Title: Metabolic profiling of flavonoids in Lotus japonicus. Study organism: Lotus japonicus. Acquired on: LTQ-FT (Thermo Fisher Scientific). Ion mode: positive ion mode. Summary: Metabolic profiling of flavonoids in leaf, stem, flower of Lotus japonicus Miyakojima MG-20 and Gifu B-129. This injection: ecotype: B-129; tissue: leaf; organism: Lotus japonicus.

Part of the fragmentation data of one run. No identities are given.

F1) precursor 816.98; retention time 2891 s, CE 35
mz,intensity
241.86,85
243.94,71
343.92,93
345.87,162
437.93,399
438.88,123
439.85,999
440.84,169
441.87,454
457.71,57
531.94,68
533.90,176
535.86,57
618.92,60

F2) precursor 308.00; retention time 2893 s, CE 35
mz,intensity
174.87,126
176.91,78
179.97,40
201.83,359
202.91,65
207.96,114
208.96,144
215.97,51
243.93,982
244.91,251
265.83,713
266.86,65
279.92,999
280.95,125

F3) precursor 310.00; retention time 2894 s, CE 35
mz,intensity
176.99,190
201.88,168
203.89,243
207.91,82
208.95,75
243.96,298
244.99,192
246.00,657
246.97,243
266.87,75
267.83,623
280.85,130
281.91,999
282.93,130

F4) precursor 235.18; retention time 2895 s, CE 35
mz,intensity
85.92,999
86.94,73
194.83,14

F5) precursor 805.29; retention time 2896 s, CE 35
mz,intensity
310.97,470
323.04,999
353.14,320
365.14,405
389.01,389
447.04,408
526.99,488
539.12,420
556.94,358
582.99,319
600.95,414
774.77,318
775.06,644
787.19,340

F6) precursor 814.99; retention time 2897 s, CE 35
mz,intensity
241.99,98
343.83,144
345.89,128
437.83,959
438.82,139
439.83,999
440.94,125
441.92,227
531.79,107
531.99,107
533.91,204
618.91,69
738.82,72
769.36,125

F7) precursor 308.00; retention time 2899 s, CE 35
mz,intensity
174.90,93
176.86,45
201.88,384
207.82,70
207.99,60
208.92,95
243.95,855
245.00,249
246.03,42
265.83,604
266.70,49
266.94,70
279.92,999
280.89,114

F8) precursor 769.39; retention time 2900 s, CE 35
mz,intensity
291.22,176
309.14,219
327.00,339
345.01,999
424.71,177
521.06,150
556.68,152
557.06,269
574.95,408
592.91,456
733.09,218
750.47,148
750.64,190
750.95,325

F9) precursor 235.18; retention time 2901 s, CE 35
mz,intensity
85.96,999
86.94,60
194.91,14

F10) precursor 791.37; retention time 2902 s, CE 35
mz,intensity
367.18,12
367.36,13
571.31,214
572.32,69
615.22,999
616.24,285
747.26,67
748.25,25
770.49,11

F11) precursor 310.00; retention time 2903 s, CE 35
mz,intensity
176.90,105
201.84,82
203.87,191
209.05,80
243.91,229
244.93,231
245.92,557
246.98,98
266.65,44
267.85,543
268.74,51
281.04,120
281.95,999
282.99,124

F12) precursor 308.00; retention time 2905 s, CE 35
mz,intensity
174.85,112
176.86,40
177.03,40
179.93,36
201.82,312
208.00,92
209.01,122
237.94,49
243.92,873
244.92,234
265.83,695
266.79,81
279.87,999
280.89,142
